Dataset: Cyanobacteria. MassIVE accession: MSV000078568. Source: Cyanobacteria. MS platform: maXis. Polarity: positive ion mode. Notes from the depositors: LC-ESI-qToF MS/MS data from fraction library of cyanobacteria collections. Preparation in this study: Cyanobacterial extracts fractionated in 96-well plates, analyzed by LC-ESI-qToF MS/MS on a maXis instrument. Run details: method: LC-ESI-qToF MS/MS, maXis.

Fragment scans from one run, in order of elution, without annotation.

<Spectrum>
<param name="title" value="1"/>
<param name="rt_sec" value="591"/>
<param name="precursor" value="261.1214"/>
<Mz>133.096 185.094 259.077 259.131 259.280</Mz>
<I>65 69 100 51 82</I>
</Spectrum>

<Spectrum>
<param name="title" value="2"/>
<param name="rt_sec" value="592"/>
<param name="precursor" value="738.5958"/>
<Mz>158.968 181.100 236.151 261.148 280.128 299.202 456.364 474.378 475.376 500.389 501.388 519.339 563.152 735.448 735.483 736.457 736.537 736.600</Mz>
<I>28 27 100 28 27 27 42 83 45 71 32 32 28 52 52 30 28 44</I>
</Spectrum>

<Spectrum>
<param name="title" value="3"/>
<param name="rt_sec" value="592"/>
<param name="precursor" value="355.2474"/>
<Mz>151.079 183.093 184.883 226.951 227.194 231.114 271.089 276.278 297.051 300.288 312.293 312.332 313.291 324.197 333.308 341.290 352.332 353.192</Mz>
<I>52 56 52 64 59 56 53 55 58 53 59 52 58 59 58 70 63 100</I>
</Spectrum>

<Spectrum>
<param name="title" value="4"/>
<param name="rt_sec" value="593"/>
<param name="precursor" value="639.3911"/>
<Mz>158.963 187.106 270.984 283.258 308.800 312.303 369.169 387.174 447.154 452.369 499.374 513.314 514.319 617.399 619.264 619.299 637.297 637.425</Mz>
<I>76 61 61 75 57 66 60 53 55 58 56 100 68 57 53 52 62 60</I>
</Spectrum>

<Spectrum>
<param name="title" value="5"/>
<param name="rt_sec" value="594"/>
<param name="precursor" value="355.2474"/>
<Mz>99.061 112.081 150.087 158.962 175.826 187.057 215.179 271.110 272.878 288.920 313.293 331.305 337.160 339.227 353.222 353.253 353.301 353.344</Mz>
<I>39 42 33 37 33 36 37 34 43 64 59 47 62 38 49 39 100 36</I>
</Spectrum>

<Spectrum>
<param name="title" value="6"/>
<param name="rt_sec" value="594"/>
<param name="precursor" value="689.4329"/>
<Mz>96.056 107.088 161.131 177.098 204.140 221.081 235.094 363.138 389.255 391.216 415.313 525.384 580.288 601.271 602.289 685.488 686.434 687.429</Mz>
<I>33 34 37 36 31 32 100 36 35 35 52 33 34 36 36 58 32 53</I>
</Spectrum>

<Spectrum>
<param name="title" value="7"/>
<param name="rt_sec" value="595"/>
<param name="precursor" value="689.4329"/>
<Mz>205.042 226.951 235.094 236.100 259.129 305.099 317.137 335.145 336.148 337.156 415.313 417.327 613.433 685.423 686.443 687.300 687.438 687.498</Mz>
<I>21 20 95 26 20 23 19 100 23 38 47 22 20 21 24 26 34 24</I>
</Spectrum>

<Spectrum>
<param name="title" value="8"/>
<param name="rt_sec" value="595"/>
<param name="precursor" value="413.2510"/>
<Mz>123.084 133.101 151.150 163.145 198.868 200.147 211.149 232.171 235.146 254.289 301.141 302.145 357.309 371.216 371.284 393.341 410.469 411.473</Mz>
<I>54 46 51 43 49 49 61 48 49 47 66 44 46 44 49 47 64 100</I>
</Spectrum>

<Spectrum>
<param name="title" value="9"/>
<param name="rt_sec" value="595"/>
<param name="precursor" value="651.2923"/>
<Mz>419.220 422.247 503.238 504.242 521.367 522.366 523.369 559.267 560.271 561.271 577.274 579.296 587.264 588.265 633.307 634.317 649.446 649.461</Mz>
<I>13 18 22 22 20 20 13 100 33 18 16 16 30 14 36 14 13 19</I>
</Spectrum>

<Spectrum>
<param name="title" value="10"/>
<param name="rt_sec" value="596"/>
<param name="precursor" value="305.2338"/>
<Mz>93.077 149.021 151.148 162.095 217.104 244.130 245.147 261.232 275.036 289.100 302.284 303.155</Mz>
<I>47 39 46 38 46 47 38 46 46 47 61 100</I>
</Spectrum>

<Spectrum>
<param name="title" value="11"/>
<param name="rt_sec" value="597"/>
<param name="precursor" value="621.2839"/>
<Mz>459.215 460.222 461.231 462.237 473.230 487.250 488.259 505.222 533.254 561.285 562.288 563.285 589.284 593.270 594.272 619.288 619.382 619.411</Mz>
<I>6 10 11 7 13 10 6 8 26 100 46 11 7 11 15 27 7 7</I>
</Spectrum>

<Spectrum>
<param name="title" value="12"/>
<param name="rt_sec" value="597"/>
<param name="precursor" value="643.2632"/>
<Mz>156.071 158.963 168.003 175.111 193.124 226.949 301.140 314.178 539.238 540.240 572.433 615.571 623.468 629.439 639.414 640.408 641.424 641.481</Mz>
<I>27 42 26 25 29 41 25 26 31 33 27 30 28 27 49 100 32 42</I>
</Spectrum>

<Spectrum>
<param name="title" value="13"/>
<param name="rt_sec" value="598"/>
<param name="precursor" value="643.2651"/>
<Mz>193.088 283.266 385.160 387.188 470.198 515.366 527.199 538.236 539.243 540.243 567.413 583.264 583.307 611.259 639.405 640.413 640.597 641.403</Mz>
<I>26 44 28 41 31 29 29 33 100 56 29 31 36 61 31 37 30 51</I>
</Spectrum>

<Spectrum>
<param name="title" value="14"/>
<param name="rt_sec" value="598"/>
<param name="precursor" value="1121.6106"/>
<Mz>501.355 643.289 644.291 645.293</Mz>
<I>7 100 50 10</I>
</Spectrum>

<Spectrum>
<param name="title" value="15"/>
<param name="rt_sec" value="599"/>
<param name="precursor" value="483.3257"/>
<Mz>125.093 164.154 211.117 238.233 256.309 259.146 270.321 275.119 331.259 352.896 361.271 407.358 414.272 418.386 479.533 480.548 481.263 481.553</Mz>
<I>7 5 7 5 6 6 7 7 5 7 5 5 5 6 8 100 36 28</I>
</Spectrum>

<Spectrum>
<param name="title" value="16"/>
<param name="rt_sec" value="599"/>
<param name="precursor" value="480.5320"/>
<Mz>113.097 121.101 127.078 150.137 159.069 171.103 179.069 196.178 207.146 332.256 333.207 403.260 413.274 430.497 441.310 442.292 443.355 477.326</Mz>
<I>38 40 100 38 44 40 40 48 39 40 39 45 41 42 39 39 54 42</I>
</Spectrum>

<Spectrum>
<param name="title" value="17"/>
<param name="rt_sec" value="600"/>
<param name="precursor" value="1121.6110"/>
<Mz>501.348 643.289 644.291 645.296 646.294</Mz>
<I>9 100 47 12 5</I>
</Spectrum>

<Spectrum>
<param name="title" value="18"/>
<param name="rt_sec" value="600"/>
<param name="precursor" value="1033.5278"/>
<Mz>643.291 644.293 645.297</Mz>
<I>100 41 11</I>
</Spectrum>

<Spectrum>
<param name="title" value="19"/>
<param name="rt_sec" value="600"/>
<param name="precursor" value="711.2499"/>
<Mz>205.046 233.171 235.091 251.098 305.094 319.221 403.172 441.340 474.381 643.289 644.293 645.294 665.266 666.285 707.458 707.478 708.953 709.463</Mz>
<I>6 6 8 5 7 5 6 9 13 100 51 10 16 10 6 7 8 7</I>
</Spectrum>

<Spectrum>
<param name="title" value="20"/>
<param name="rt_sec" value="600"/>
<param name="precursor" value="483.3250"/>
<Mz>94.068 107.049 147.080 167.082 188.104 217.049 258.926 301.138 323.228 413.267 414.268 415.274 415.653 476.557 480.555 481.264 481.324 481.550</Mz>
<I>9 9 9 9 10 9 9 13 9 100 69 26 9 14 48 50 10 45</I>
</Spectrum>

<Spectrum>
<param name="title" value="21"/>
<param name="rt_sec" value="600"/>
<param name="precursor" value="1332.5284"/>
<Mz>498.914 621.310 622.336 643.290 644.290 645.297 646.310 665.266 666.273 683.290 711.273 712.279 712.477 713.292 715.485 716.528 805.215 1264.568</Mz>
<I>6 14 6 100 51 12 6 30 13 9 19 19 5 5 14 5 5 5</I>
</Spectrum>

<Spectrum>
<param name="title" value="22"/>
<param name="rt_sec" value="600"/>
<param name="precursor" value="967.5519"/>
<Mz>413.265 643.290 644.290 645.298 646.295 965.577</Mz>
<I>7 100 65 14 5 4</I>
</Spectrum>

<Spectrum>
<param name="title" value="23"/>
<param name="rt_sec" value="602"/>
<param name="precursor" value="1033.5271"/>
<Mz>641.439 643.287 644.290 645.297</Mz>
<I>5 100 51 13</I>
</Spectrum>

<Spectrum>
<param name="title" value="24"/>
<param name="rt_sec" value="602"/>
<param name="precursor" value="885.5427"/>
<Mz>413.265 414.269 495.299 496.302 497.303</Mz>
<I>41 11 100 35 8</I>
</Spectrum>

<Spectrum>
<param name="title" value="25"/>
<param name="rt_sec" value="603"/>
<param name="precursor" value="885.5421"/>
<Mz>226.956 301.139 362.927 413.264 414.267 494.559 495.298 495.565 496.302 497.306</Mz>
<I>5 7 5 58 15 12 100 10 41 15</I>
</Spectrum>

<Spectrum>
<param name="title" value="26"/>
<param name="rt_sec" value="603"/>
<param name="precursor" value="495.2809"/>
<Mz>95.083 108.080 120.985 150.070 158.971 206.965 221.015 222.987 226.952 369.162 395.356 399.447 414.270 472.800 479.383 483.352 492.416 492.546</Mz>
<I>46 86 50 61 55 53 48 55 100 48 47 52 54 53 57 46 46 44</I>
</Spectrum>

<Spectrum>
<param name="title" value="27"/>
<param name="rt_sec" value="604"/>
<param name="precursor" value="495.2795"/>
<Mz>141.020 150.131 153.092 186.092 226.951 240.286 243.160 294.946 302.793 303.303 362.931 383.134 414.265 417.351 455.131 455.312 489.828 492.293</Mz>
<I>40 66 36 41 100 38 37 36 36 37 56 36 71 36 41 61 44 37</I>
</Spectrum>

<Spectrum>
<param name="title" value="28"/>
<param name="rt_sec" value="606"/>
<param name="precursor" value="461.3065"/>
<Mz>163.110 165.091 166.090 167.072 175.073 175.111 179.102 191.109 193.088 203.142 205.117 213.121 217.117 231.136 417.333 418.331 427.358 428.356</Mz>
<I>16 32 25 23 21 22 16 17 33 18 14 21 16 35 54 17 100 35</I>
</Spectrum>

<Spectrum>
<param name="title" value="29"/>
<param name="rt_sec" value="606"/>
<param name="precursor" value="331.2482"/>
<Mz>107.082 115.055 149.095 173.129 195.120 219.129 249.876 270.189 288.312 289.154 289.906 290.883 329.083 329.116 329.169 329.201</Mz>
<I>51 56 44 64 54 74 50 51 49 43 46 50 33 44 45 100</I>
</Spectrum>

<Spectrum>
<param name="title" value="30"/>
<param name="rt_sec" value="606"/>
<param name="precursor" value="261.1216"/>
<Mz>141.115 147.118 179.143 179.183 231.133 245.114 245.219 259.083 259.128 259.284</Mz>
<I>62 52 100 48 49 49 49 66 71 51</I>
</Spectrum>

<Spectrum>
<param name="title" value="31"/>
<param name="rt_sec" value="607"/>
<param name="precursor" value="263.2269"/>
<Mz>118.074 121.101 129.990 137.131 147.114 159.119 161.144 163.151 177.164 179.176 244.099 245.223 246.235 248.089 261.131</Mz>
<I>5 6 7 5 6 8 6 6 5 6 7 19 6 5 100</I>
</Spectrum>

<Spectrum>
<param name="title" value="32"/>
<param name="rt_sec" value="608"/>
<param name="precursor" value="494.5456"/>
<Mz>139.072 169.123 175.072 215.109 225.154 226.950 242.944 243.288 300.158 347.292 362.939 429.313 455.326 463.265 485.333 492.306 492.339 492.549</Mz>
<I>61 59 60 57 73 84 57 63 65 61 57 57 66 65 68 59 100 71</I>
</Spectrum>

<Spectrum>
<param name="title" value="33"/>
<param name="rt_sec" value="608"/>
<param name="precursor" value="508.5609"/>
<Mz>113.135 151.077 155.068 184.978 189.033 227.123 256.309 258.119 301.165 445.366 447.219 467.176 468.351 469.363 491.410 492.434 505.342 506.389</Mz>
<I>60 48 60 55 56 48 51 57 48 69 51 54 57 66 100 52 62 59</I>
</Spectrum>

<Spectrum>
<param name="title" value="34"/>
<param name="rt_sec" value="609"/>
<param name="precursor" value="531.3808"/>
<Mz>115.072 133.100 158.964 188.913 207.151 208.141 231.139 249.147 320.842 342.057 395.065 463.295 467.288 494.387 496.330 497.412 514.341 529.393</Mz>
<I>55 50 47 44 46 50 53 49 44 51 50 48 47 45 45 48 44 100</I>
</Spectrum>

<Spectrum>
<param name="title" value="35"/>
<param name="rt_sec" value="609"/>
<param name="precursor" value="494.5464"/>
<Mz>109.100 151.077 168.081 195.070 195.107 205.913 226.950 229.152 240.277 251.089 267.153 288.921 329.241 347.300 352.201 362.944 447.379 492.553</Mz>
<I>29 38 35 28 31 33 100 32 29 39 31 46 29 33 29 51 36 66</I>
</Spectrum>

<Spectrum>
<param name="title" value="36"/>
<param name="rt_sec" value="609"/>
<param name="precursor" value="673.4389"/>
<Mz>233.112 234.135 235.096 235.129 243.136 315.195 317.173 345.239 401.927 417.227 419.229 446.088 475.340 499.381 625.517 670.425 671.362 671.445</Mz>
<I>39 18 42 28 23 23 40 26 23 50 26 18 58 21 22 37 21 100</I>
</Spectrum>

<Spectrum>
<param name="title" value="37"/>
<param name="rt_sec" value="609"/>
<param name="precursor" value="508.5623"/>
<Mz>109.067 125.055 135.118 145.174 200.960 215.109 216.926 231.132 249.150 250.153 254.138 313.269 365.209 437.232 445.370 447.404 469.350 491.414</Mz>
<I>26 26 29 25 26 27 26 34 28 27 29 28 30 45 40 26 36 100</I>
</Spectrum>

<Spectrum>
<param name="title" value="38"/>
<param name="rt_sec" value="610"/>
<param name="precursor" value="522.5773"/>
<Mz>270.320 271.315 485.295 519.356 520.292 520.367 520.410 520.578</Mz>
<I>91 69 84 98 55 83 58 100</I>
</Spectrum>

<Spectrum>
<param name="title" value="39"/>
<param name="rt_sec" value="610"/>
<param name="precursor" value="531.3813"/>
<Mz>116.048 123.043 130.156 149.112 163.075 191.135 193.127 232.136 258.116 375.295 453.284 486.396 487.374 488.380 498.839 529.317 529.383 529.817</Mz>
<I>42 45 48 45 75 42 55 52 44 55 44 52 83 60 50 51 81 100</I>
</Spectrum>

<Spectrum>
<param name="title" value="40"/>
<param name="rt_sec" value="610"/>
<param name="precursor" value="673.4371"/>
<Mz>150.112 232.123 233.115 235.123 239.245 259.130 275.162 319.147 417.225 476.341 499.377 500.389 501.366 555.427 670.458 671.384 671.458 671.528</Mz>
<I>30 33 37 27 27 57 61 31 49 28 59 26 36 38 34 35 100 43</I>
</Spectrum>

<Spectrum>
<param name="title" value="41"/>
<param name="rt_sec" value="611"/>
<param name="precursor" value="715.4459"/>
<Mz>167.123 223.137 226.952 235.093 323.264 335.146 433.217 434.226 499.335 643.290 644.292 645.297 647.472 711.508 712.437 712.608 713.454 713.619</Mz>
<I>14 13 18 18 16 16 39 14 16 26 51 29 20 16 33 28 100 21</I>
</Spectrum>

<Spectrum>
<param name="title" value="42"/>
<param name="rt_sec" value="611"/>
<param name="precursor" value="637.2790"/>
<Mz>158.966 226.953 311.296 362.926 430.913 477.230 505.220 547.279 548.273 549.234 575.302 576.302 578.290 579.297 620.295 621.304 623.524 635.324</Mz>
<I>11 10 11 14 21 11 15 12 11 15 29 15 17 11 16 12 10 100</I>
</Spectrum>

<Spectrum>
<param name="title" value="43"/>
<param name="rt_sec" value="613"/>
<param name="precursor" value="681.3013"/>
<Mz>301.183 401.237 463.295 491.329 508.302 521.294 565.282 575.272 579.295 593.301 594.323 595.319 596.318 617.421 643.297 678.453 678.510 679.461</Mz>
<I>41 29 37 29 29 42 37 39 53 42 100 51 46 31 50 35 30 62</I>
</Spectrum>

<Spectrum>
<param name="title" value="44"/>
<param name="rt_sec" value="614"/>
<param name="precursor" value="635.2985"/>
<Mz>226.951 321.213 362.927 430.912 461.234 462.236 533.251 549.280 561.286 562.291 563.298 575.304 576.301 577.310 607.287 632.451 633.405 633.459</Mz>
<I>37 10 38 30 14 10 14 10 100 21 24 15 16 10 26 23 17 15</I>
</Spectrum>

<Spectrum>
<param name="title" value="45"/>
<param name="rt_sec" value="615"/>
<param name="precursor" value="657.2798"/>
<Mz>207.120 241.154 303.155 360.204 362.919 373.204 479.224 498.745 528.753 539.232 541.232 585.274 596.425 611.356 653.429 654.445 654.509 655.455</Mz>
<I>19 17 28 18 18 20 19 18 19 23 22 23 22 19 18 32 21 100</I>
</Spectrum>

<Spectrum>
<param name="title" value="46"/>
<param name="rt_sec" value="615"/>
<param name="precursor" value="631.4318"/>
<Mz>226.954 362.924 415.312 430.920 445.201 459.214 460.227 461.234 533.251 535.277 561.286 562.286 563.302 564.305 589.285 606.283 607.292 629.429</Mz>
<I>9 15 5 7 5 8 8 17 9 8 100 18 37 8 10 10 12 12</I>
</Spectrum>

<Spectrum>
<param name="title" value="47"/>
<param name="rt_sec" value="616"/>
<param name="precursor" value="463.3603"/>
<Mz>123.080 125.057 137.059 139.074 151.074 165.092 179.103 191.184 205.120 235.131 301.284 313.184 417.376 443.390 445.366 446.365 461.360 461.395</Mz>
<I>25 35 44 26 25 36 24 23 30 23 29 26 23 26 100 37 31 33</I>
</Spectrum>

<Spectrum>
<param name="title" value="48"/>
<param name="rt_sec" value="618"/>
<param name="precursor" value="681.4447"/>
<Mz>191.104 215.091 217.104 218.107 219.107 226.954 274.116 277.106 313.277 399.223 405.130 463.298 613.360 677.483 678.461 678.522 679.383 679.468</Mz>
<I>7 7 100 15 10 7 7 8 12 7 10 7 9 8 12 8 11 27</I>
</Spectrum>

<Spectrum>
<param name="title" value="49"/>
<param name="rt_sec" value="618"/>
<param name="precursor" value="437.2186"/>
<Mz>111.118 125.135 157.048 171.064 199.107 215.088 252.880 266.109 269.176 300.971 320.859 323.155 391.268 421.420 434.284 434.380 434.706 435.230</Mz>
<I>52 45 100 42 39 40 46 39 47 37 37 37 36 37 82 36 45 49</I>
</Spectrum>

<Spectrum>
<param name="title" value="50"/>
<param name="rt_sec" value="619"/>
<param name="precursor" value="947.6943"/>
<Mz>226.952 485.359 486.361 487.364</Mz>
<I>5 100 32 9</I>
</Spectrum>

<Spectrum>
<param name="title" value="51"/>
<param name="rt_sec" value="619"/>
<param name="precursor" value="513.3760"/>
<Mz>123.102 130.079 158.968 226.948 233.076 276.795 349.182 373.223 406.242 453.333 465.386 471.105 510.361 510.586 510.852 511.230 511.349 511.596</Mz>
<I>39 42 39 71 42 45 42 46 49 100 61 42 60 61 41 41 75 53</I>
</Spectrum>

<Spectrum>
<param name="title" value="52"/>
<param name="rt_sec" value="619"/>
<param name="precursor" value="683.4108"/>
<Mz>122.097 129.068 217.106 218.114 257.103 317.219 358.202 403.255 405.123 407.286 445.999 469.344 480.854 653.268 679.453 680.454 681.405 681.468</Mz>
<I>23 26 69 24 26 26 24 25 34 28 24 25 25 29 32 40 36 100</I>
</Spectrum>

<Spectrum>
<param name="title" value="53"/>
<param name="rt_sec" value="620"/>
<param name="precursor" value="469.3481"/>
<Mz>116.058 117.070 143.048 165.092 172.117 200.021 203.090 215.106 255.234 291.175 334.018 334.800 427.279 428.296 435.293 466.317 466.537 467.353</Mz>
<I>46 43 35 46 60 38 33 33 34 36 34 36 100 60 35 36 54 50</I>
</Spectrum>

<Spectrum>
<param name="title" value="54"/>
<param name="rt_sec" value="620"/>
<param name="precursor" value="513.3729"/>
<Mz>121.119 147.118 150.095 213.051 226.956 231.133 269.108 293.114 310.836 374.883 379.907 425.183 447.387 453.775 471.101 510.580 511.371 511.567</Mz>
<I>35 36 33 35 35 66 33 36 36 44 40 37 34 33 48 53 100 53</I>
</Spectrum>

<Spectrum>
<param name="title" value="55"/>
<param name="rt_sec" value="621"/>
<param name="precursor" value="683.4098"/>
<Mz>150.124 188.115 219.121 263.128 277.143 362.933 375.260 405.124 416.869 481.929 519.376 543.365 599.425 648.380 679.480 680.467 681.421 681.465</Mz>
<I>47 47 59 53 47 58 53 72 48 48 48 68 48 47 56 62 60 100</I>
</Spectrum>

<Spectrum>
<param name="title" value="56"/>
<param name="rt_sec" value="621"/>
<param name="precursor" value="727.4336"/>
<Mz>225.076 266.054 312.160 324.205 348.123 362.210 397.271 431.084 456.829 474.387 485.785 486.356 491.354 493.227 600.385 685.425 723.488 725.493</Mz>
<I>64 68 61 60 67 65 66 93 82 100 61 60 67 59 72 67 68 95</I>
</Spectrum>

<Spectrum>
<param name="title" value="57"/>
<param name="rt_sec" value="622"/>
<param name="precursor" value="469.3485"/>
<Mz>116.060 128.141 172.120 173.116 184.892 194.060 200.951 221.137 265.971 427.302 428.287 439.316 450.423 466.277 466.534 467.334 467.351 467.520</Mz>
<I>54 62 72 47 44 57 46 54 53 79 65 45 47 52 75 97 100 54</I>
</Spectrum>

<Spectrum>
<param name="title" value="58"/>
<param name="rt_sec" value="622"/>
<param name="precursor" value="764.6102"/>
<Mz>107.957 161.101 203.092 226.950 233.137 236.149 238.156 474.378 475.384 483.354 498.386 523.615 526.411 598.431 732.583 761.618 762.460 762.567</Mz>
<I>30 29 31 49 34 74 29 100 31 35 32 33 62 55 45 31 41 33</I>
</Spectrum>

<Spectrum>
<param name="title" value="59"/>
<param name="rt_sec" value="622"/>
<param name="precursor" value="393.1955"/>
<Mz>121.022 149.023 158.973 175.146 187.992 227.081 228.267 236.115 250.172 255.208 260.882 295.271 296.021 335.161 335.274 391.106 391.240 391.324</Mz>
<I>52 100 39 36 34 32 34 39 40 34 36 49 48 36 38 37 39 57</I>
</Spectrum>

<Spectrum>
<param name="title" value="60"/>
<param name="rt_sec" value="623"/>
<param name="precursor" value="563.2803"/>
<Mz>226.952 362.926 430.909 433.205 435.250 436.247 447.219 461.241 462.234 507.278 508.272 535.270 535.305 536.271 560.391 561.283 561.325 561.395</Mz>
<I>42 100 25 26 50 33 55 39 24 24 22 48 74 31 29 30 21 40</I>
</Spectrum>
